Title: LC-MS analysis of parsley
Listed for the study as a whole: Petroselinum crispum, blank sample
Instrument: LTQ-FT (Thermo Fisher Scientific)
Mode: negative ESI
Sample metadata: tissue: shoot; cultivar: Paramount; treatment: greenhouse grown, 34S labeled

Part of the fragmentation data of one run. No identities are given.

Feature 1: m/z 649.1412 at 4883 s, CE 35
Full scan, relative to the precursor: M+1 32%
605.2405 (100)

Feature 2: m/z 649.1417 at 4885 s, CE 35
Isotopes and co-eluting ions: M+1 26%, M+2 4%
605.1462 (100)

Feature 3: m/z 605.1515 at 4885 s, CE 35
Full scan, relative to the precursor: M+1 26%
269.0750 (97)
270.1601 (91)
444.1909 (6)
473.1387 (13)
474.3150 (56)
546.2590 (47)
561.6411 (4)
564.0880 (100)
588.2172 (5)

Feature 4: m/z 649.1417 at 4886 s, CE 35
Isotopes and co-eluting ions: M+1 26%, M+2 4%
323.0877 (8)
396.9941 (15)
402.9725 (5)
422.1291 (5)
480.7373 (5)
513.2134 (6)
577.4733 (7)
587.0830 (16)
591.3464 (5)
595.4399 (5)
605.2083 (11)
606.2178 (100)
617.4855 (6)
631.2627 (41)

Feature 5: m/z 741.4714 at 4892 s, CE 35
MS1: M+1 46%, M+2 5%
277.2271 (11)
279.2805 (8)
280.2657 (4)
505.3312 (100)
723.2237 (4)

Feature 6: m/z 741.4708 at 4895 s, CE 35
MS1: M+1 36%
505.3301 (100)

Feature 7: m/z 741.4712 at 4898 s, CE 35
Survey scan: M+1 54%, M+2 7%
277.3073 (9)
279.2849 (9)
505.3328 (100)

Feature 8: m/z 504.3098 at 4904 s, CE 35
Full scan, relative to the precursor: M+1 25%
279.2335 (100)

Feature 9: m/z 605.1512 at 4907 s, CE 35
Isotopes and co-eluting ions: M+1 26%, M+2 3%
269.0527 (100)
443.1370 (4)
473.1951 (28)
545.2525 (30)
563.2126 (71)

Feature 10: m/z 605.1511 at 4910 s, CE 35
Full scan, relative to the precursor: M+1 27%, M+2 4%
269.0376 (100)
311.1011 (5)
443.1614 (6)
473.1761 (31)
545.2401 (35)
563.1538 (56)

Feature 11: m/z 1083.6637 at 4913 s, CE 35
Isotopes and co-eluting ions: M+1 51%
443.3179 (29)
504.4640 (24)
563.3766 (92)
564.5061 (20)
567.6428 (20)
711.4569 (14)
751.2512 (25)
751.9447 (25)
897.7798 (14)
1039.8401 (100)
1044.5032 (49)

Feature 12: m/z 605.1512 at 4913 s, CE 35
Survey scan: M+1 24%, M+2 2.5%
269.0627 (100)
443.1656 (8)
473.1889 (32)
545.1961 (32)
563.1754 (75)

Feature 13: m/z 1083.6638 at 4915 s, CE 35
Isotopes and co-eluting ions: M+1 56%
343.3743 (60)
367.1914 (79)
406.0325 (29)
513.3550 (46)
563.2486 (100)
752.7378 (27)
846.2476 (23)
867.9843 (29)
935.8411 (29)
954.2559 (25)
1005.0148 (19)
1018.7009 (19)
1040.3615 (48)
1063.1525 (89)

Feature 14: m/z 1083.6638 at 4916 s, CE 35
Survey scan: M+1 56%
431.1269 (22)
504.4842 (35)
563.3241 (61)
565.2651 (46)
691.4159 (100)
902.5479 (43)

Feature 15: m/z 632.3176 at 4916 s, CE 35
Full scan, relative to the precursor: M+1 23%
317.1103 (7)
433.4151 (13)
499.1658 (6)
516.2149 (23)
563.4644 (8)
564.3267 (8)
568.8918 (7)
572.1533 (100)
586.2974 (13)
587.2809 (12)
588.2717 (17)
600.3796 (6)
613.4131 (15)
614.0450 (27)

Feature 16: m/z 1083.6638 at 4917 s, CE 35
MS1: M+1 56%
511.0395 (88)
728.9706 (62)
941.1464 (100)
1025.4919 (85)
1040.9808 (83)
1066.1082 (88)

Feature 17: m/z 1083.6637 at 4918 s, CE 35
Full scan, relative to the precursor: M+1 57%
504.5176 (100)
563.2101 (68)
564.3253 (38)
672.1937 (17)
749.5942 (12)
751.7288 (30)
752.4298 (36)
893.2543 (19)
935.3201 (43)
1036.9291 (14)

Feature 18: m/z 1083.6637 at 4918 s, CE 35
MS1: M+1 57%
565.2000 (16)
1023.7002 (100)
1027.6418 (42)
1038.6097 (16)
1040.2480 (63)
1065.1011 (27)

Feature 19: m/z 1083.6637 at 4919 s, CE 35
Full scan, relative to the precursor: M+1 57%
563.1522 (38)
843.7228 (49)
880.1115 (100)
980.9542 (50)
1005.9119 (96)
1041.0822 (28)
1066.2393 (29)

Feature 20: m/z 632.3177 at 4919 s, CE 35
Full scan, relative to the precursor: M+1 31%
270.1073 (22)
280.2883 (39)
300.1386 (27)
449.3047 (23)
451.2406 (23)
498.2484 (47)
531.1188 (20)
560.3309 (33)
564.2507 (76)
572.2571 (100)
588.6505 (54)
600.1917 (60)
613.1618 (21)
614.2563 (30)

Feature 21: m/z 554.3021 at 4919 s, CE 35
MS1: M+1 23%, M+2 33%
465.5536 (5)
504.3256 (100)

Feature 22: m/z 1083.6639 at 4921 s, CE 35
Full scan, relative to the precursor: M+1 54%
562.9694 (74)
564.1948 (55)
565.3243 (61)
609.3513 (100)
707.6307 (28)
934.5780 (83)
976.3618 (26)
977.3325 (67)

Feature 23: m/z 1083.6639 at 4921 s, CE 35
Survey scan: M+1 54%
505.5503 (14)
533.6592 (25)
693.9629 (15)
754.7246 (48)
825.3546 (100)
890.5560 (30)
956.5891 (26)
979.0378 (18)
1021.0092 (80)
1041.8762 (17)
1066.1427 (10)

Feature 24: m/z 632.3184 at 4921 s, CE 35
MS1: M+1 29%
231.8954 (17)
255.1900 (12)
280.7344 (28)
300.3579 (24)
331.2625 (13)
446.1124 (17)
449.1171 (10)
499.3962 (32)
504.6802 (29)
567.4966 (35)
572.1214 (100)
592.8002 (35)
604.2370 (26)
621.3397 (11)

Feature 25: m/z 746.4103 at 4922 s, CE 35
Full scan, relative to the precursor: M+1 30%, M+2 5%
255.2665 (100)
279.2449 (92)
280.2922 (8)
281.3010 (10)
391.2570 (8)
415.1844 (31)
416.2937 (11)
489.1946 (16)
490.3723 (6)
507.2599 (41)
508.3733 (20)
509.3786 (45)
510.4851 (12)
682.0529 (16)

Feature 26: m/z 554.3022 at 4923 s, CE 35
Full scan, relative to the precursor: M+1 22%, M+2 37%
395.4420 (5)
495.5112 (4)
504.4150 (100)

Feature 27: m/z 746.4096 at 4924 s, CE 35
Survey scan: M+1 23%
279.3349 (100)
280.3053 (15)
415.2771 (27)
416.3936 (7)
483.3301 (5)
489.5416 (19)
504.6030 (8)
507.4058 (29)
508.2398 (24)
509.3027 (33)
510.2994 (12)
682.0605 (9)
723.6925 (5)
728.4175 (5)

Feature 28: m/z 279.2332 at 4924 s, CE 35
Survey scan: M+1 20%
235.1215 (17)
249.0528 (4)
259.2704 (17)
261.3160 (100)
263.1400 (10)

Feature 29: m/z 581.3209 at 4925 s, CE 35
269.0547 (7)
281.1065 (17)
331.2376 (14)
380.9860 (8)
411.4902 (6)
430.9969 (5)
487.0404 (4)
490.8763 (6)
493.7387 (5)
501.1845 (10)
504.4140 (100)
507.7234 (8)
537.1706 (25)
563.4794 (15)

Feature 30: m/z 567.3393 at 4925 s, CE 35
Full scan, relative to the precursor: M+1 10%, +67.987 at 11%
505.3074 (23)
506.3237 (21)
507.4245 (100)
549.4112 (5)

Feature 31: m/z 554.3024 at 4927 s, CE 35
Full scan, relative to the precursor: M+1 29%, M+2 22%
489.4464 (5)
504.3223 (100)
534.3792 (6)
535.6077 (16)

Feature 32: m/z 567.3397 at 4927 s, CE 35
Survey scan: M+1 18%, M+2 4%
505.3752 (19)
507.2213 (100)

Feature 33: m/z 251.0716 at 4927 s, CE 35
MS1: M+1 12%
121.1282 (5)
167.0346 (5)
178.9203 (7)
180.0770 (11)
195.2151 (25)
208.2392 (37)
209.2230 (24)
222.9646 (100)
224.2570 (7)
230.0479 (5)
233.1905 (22)
235.1838 (18)
236.1475 (16)

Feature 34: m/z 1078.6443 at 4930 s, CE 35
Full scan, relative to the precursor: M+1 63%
394.9654 (36)
447.0852 (100)
513.1507 (45)
748.3824 (40)
769.6632 (45)
825.4258 (21)

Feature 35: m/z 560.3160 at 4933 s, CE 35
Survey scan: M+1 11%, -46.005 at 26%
253.1348 (9)
277.1731 (73)
278.2762 (50)
513.0445 (100)
514.1498 (93)

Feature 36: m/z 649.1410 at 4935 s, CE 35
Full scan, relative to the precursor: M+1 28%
604.5905 (6)
605.2807 (100)

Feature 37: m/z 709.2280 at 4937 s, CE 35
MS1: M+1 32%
277.2791 (5)
279.3384 (53)
447.3606 (7)
471.2570 (100)
515.0282 (65)
691.4518 (11)

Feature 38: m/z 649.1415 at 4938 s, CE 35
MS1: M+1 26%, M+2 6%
564.6461 (7)
565.4576 (5)
605.1846 (100)
631.4083 (5)

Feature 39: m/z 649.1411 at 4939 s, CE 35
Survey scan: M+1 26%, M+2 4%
605.1736 (100)

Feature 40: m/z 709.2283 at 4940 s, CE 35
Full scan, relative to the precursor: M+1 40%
277.2781 (5)
447.2986 (4)
471.2216 (100)
514.3982 (5)
515.1321 (68)
691.3964 (6)

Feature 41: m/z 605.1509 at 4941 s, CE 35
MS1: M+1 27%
269.0948 (100)
270.1143 (89)
311.1306 (5)
444.1781 (8)
473.1405 (15)
474.1671 (45)
545.4064 (10)
546.1652 (37)
563.2453 (12)
564.2288 (89)

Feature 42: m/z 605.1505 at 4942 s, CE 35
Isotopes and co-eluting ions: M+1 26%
269.0713 (100)
270.0964 (89)
312.0582 (4)
443.1705 (5)
444.2758 (8)
473.3199 (23)
474.2459 (40)
545.2676 (7)
546.2906 (34)
563.4012 (20)
564.2706 (71)

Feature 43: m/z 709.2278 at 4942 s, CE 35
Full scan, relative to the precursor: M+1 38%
279.2711 (38)
447.2547 (5)
471.3677 (100)
515.1649 (68)
691.3853 (4)

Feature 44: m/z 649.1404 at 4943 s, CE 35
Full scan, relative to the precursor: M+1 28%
606.1898 (100)
631.3172 (6)
632.6258 (4)

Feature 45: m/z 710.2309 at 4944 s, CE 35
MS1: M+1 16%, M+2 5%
277.2649 (5)
279.2866 (100)
280.2491 (13)
447.2412 (12)
471.1905 (92)
472.1850 (28)
514.1385 (6)
515.0917 (97)
516.1180 (21)
691.3799 (10)
692.4468 (5)

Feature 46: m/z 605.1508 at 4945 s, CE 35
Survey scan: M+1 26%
269.1022 (100)
311.1727 (5)
443.1726 (6)
473.1647 (33)
545.2010 (26)
563.1569 (57)

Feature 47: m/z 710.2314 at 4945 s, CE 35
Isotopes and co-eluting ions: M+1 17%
279.1758 (100)
280.2669 (9)
447.2326 (15)
471.2733 (98)
472.3354 (26)
514.4362 (18)
515.0428 (71)
516.2257 (17)
691.3121 (11)

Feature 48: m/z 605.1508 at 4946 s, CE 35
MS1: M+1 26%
269.1282 (80)
270.1304 (75)
312.1502 (5)
444.1658 (7)
473.3516 (17)
474.2401 (51)
545.3887 (8)
546.2278 (42)
563.2114 (13)
564.1895 (100)

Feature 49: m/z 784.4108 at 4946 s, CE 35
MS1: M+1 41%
236.2474 (38)
249.2467 (38)
253.0689 (5)
454.2214 (16)
498.3653 (5)
516.2671 (13)
697.4089 (7)
748.3915 (100)
750.5494 (9)

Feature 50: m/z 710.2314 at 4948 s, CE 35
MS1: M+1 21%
279.2609 (100)
280.3456 (13)
447.3070 (18)
471.1890 (98)
472.2413 (50)
514.4462 (15)
515.0835 (65)
516.0723 (26)
691.4421 (15)

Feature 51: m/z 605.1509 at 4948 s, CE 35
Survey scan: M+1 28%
269.1463 (100)
443.2276 (5)
473.1441 (29)
545.2413 (35)
563.2890 (69)

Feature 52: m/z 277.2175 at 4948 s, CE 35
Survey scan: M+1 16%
233.1570 (100)
257.2867 (7)
259.2516 (41)

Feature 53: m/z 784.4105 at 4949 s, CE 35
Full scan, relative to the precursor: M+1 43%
236.1696 (42)
249.2993 (42)
253.0018 (11)
452.1600 (6)
454.2838 (16)
472.1152 (5)
508.2876 (7)
516.3241 (22)
697.3918 (7)
737.9244 (5)
748.4652 (100)
750.0075 (12)
757.1391 (4)
765.6385 (4)

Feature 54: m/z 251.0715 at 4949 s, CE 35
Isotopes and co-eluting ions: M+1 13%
149.1975 (7)
167.1480 (7)
180.8570 (13)
183.1723 (9)
193.0615 (12)
195.2205 (11)
206.2127 (53)
207.2252 (100)
208.0514 (19)
209.2283 (14)
222.0392 (39)
223.1128 (72)
224.2686 (7)
233.0252 (42)

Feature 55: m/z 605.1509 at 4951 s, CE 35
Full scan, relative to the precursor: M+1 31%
269.0730 (100)
311.1129 (4)
443.1887 (5)
473.1503 (32)
545.2735 (31)
563.2092 (58)

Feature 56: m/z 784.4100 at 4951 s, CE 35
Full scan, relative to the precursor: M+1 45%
236.2340 (41)
249.2164 (34)
253.1245 (9)
280.1582 (6)
454.3278 (23)
472.2514 (8)
498.2427 (6)
508.4018 (10)
516.2988 (11)
552.2404 (4)
697.4422 (7)
724.6891 (7)
748.4566 (100)
750.3992 (8)

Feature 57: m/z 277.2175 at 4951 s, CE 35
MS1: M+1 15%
167.2013 (5)
193.1236 (4)
233.1937 (100)
248.9497 (11)
257.2147 (5)
259.1776 (65)

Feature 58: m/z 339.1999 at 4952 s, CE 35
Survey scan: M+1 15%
170.1197 (7)
182.9842 (100)
184.0484 (13)
239.2530 (6)
279.2769 (5)
321.2859 (35)
323.2989 (7)

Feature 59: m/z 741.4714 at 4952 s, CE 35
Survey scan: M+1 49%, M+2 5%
277.2032 (15)
279.2748 (6)
280.3527 (5)
505.3358 (100)

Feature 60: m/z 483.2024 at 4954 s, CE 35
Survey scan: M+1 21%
153.0891 (18)
227.1703 (13)
245.1728 (10)
327.1736 (9)
335.1330 (48)
395.4174 (9)
420.7643 (13)
421.4669 (22)
422.4806 (17)
425.4016 (13)
439.2985 (47)
447.4018 (18)
464.3393 (34)
465.4294 (100)

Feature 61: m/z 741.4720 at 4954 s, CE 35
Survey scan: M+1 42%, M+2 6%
277.2700 (15)
279.2257 (5)
280.3256 (5)
505.3175 (100)

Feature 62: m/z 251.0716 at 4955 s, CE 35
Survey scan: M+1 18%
97.0531 (12)
100.9761 (8)
149.0604 (7)
163.2095 (14)
164.9733 (19)
178.9588 (11)
181.1152 (16)
191.0563 (10)
207.1123 (100)
208.1442 (43)
209.0491 (39)
222.0582 (19)
223.1520 (89)
235.1510 (13)

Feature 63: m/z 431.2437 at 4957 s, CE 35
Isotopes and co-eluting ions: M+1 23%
144.9725 (100)
269.1751 (9)
285.1725 (6)
413.2392 (9)

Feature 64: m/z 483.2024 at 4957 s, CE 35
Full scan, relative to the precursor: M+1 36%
152.9332 (7)
226.9663 (4)
255.2846 (100)
335.2126 (16)
421.3462 (8)
422.3142 (5)
423.4464 (10)
439.3861 (7)
464.8594 (5)
465.5099 (18)

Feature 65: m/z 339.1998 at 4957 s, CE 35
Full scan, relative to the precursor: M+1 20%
182.9739 (100)
183.9979 (11)
197.1053 (5)
212.0408 (4)
275.2675 (6)
279.2942 (5)
295.3212 (12)
321.3144 (33)

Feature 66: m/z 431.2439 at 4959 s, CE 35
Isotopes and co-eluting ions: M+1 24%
144.9588 (100)
163.0817 (4)
269.0189 (8)
285.3122 (7)
413.3833 (5)

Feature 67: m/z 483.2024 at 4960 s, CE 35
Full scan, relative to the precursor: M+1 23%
153.0912 (7)
255.3201 (100)
335.3023 (16)
391.3609 (6)
421.3097 (5)
447.3983 (4)
453.5273 (5)
463.1519 (5)
465.4320 (15)

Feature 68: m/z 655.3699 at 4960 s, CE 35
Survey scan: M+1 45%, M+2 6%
187.1529 (5)
249.2105 (6)
405.2762 (28)
423.2889 (100)
637.3979 (5)

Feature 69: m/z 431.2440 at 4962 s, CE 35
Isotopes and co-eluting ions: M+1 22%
144.9649 (100)
285.2451 (8)

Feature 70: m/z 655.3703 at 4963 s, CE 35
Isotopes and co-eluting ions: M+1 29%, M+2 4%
187.0864 (5)
249.1986 (7)
405.3389 (25)
423.2403 (100)
637.4301 (4)

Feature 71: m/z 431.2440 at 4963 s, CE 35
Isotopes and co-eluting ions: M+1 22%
144.9440 (100)
145.9699 (14)
285.2354 (8)

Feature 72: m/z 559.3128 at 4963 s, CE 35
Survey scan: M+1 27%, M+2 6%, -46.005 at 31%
253.0251 (6)
277.2869 (87)
513.1168 (100)

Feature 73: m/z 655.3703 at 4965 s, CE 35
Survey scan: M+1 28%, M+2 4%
186.9955 (6)
249.2068 (7)
405.2713 (27)
423.2610 (100)

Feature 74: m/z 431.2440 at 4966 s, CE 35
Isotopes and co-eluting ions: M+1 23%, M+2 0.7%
144.9454 (100)
146.0259 (11)
285.2869 (7)

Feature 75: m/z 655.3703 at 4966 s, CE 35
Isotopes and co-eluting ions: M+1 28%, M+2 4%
187.0502 (7)
249.1507 (12)
405.1863 (22)
406.2825 (11)
423.1872 (100)
424.3060 (60)

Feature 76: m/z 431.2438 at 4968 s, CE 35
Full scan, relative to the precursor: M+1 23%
145.0163 (100)
146.0680 (6)
285.2762 (6)

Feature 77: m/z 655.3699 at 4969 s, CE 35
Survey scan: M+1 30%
187.1690 (5)
249.2389 (7)
405.2565 (23)
406.2283 (10)
423.2465 (100)
424.3200 (52)
638.1823 (6)

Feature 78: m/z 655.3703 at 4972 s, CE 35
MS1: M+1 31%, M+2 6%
187.2271 (5)
405.1685 (24)
406.2562 (14)
423.2248 (100)
424.3482 (52)

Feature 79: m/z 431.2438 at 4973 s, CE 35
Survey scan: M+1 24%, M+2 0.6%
144.9836 (100)
146.0252 (61)
146.9967 (9)
164.0708 (4)
286.2840 (6)

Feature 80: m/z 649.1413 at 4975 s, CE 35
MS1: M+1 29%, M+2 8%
605.2320 (100)

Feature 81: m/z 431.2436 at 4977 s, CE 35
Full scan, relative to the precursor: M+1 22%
144.9959 (100)
145.9803 (62)
146.9547 (9)
163.0341 (4)
285.3019 (5)
286.2510 (7)

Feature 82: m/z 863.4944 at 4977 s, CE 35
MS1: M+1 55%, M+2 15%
321.3036 (20)
423.1953 (10)
609.4708 (13)
647.4164 (8)
655.5154 (12)
656.3366 (100)
692.3564 (19)
699.6226 (10)
747.0623 (12)
795.3604 (14)
817.5262 (28)
820.9481 (10)
842.8942 (18)
845.0427 (20)

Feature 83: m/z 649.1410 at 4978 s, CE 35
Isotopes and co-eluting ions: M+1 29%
603.2175 (5)
605.2994 (100)
613.2197 (4)

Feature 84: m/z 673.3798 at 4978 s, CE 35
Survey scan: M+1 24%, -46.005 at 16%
249.2821 (26)
254.9361 (8)
256.0935 (7)
266.1901 (7)
339.1794 (9)
391.3496 (58)
417.0266 (9)
485.0341 (77)
605.1443 (15)
626.5906 (17)
627.2122 (100)
628.9853 (16)
640.0673 (7)
655.4798 (16)

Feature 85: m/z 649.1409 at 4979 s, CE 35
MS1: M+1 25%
605.1985 (100)

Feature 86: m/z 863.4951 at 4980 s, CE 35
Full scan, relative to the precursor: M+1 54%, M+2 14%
322.3077 (29)
516.2888 (39)
531.1274 (49)
558.3589 (34)
656.4133 (51)
748.0328 (53)
815.2234 (29)
817.0911 (100)
817.7186 (95)
819.4571 (69)
821.3829 (30)
824.9733 (33)
843.1303 (90)
845.4086 (96)

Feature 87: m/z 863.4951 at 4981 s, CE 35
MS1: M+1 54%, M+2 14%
269.1581 (39)
391.3287 (25)
422.3519 (26)
469.5373 (28)
509.7986 (31)
539.4010 (28)
609.5276 (56)
709.6423 (70)
713.8103 (40)
748.3165 (72)
818.9673 (31)
821.3914 (84)
828.5380 (71)
846.0734 (100)

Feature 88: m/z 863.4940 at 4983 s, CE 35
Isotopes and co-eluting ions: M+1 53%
469.0230 (27)
585.5537 (27)
587.6505 (26)
593.3057 (19)
609.1080 (21)
656.4864 (88)
682.6641 (38)
816.7293 (55)
817.5367 (49)
819.8187 (24)
827.3116 (80)
843.0332 (100)
844.2388 (26)
845.4555 (58)

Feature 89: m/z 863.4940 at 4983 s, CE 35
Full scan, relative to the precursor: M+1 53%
353.4031 (26)
372.1602 (31)
496.5778 (37)
519.4077 (53)
609.4284 (44)
706.3043 (44)
717.5262 (45)
763.5532 (34)
782.1406 (70)
808.5847 (23)
818.0565 (72)
836.3492 (38)
845.8775 (100)
846.8614 (78)

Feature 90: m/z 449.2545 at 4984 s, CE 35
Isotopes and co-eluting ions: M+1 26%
431.3035 (100)

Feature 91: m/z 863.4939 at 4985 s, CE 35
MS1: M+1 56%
269.1448 (20)
309.1768 (14)
434.5209 (28)
478.1917 (22)
505.0386 (19)
537.3306 (100)
539.6743 (16)
730.3803 (8)
774.5545 (33)
828.2393 (85)
829.5602 (15)
833.1900 (59)
834.4207 (9)
835.6913 (13)
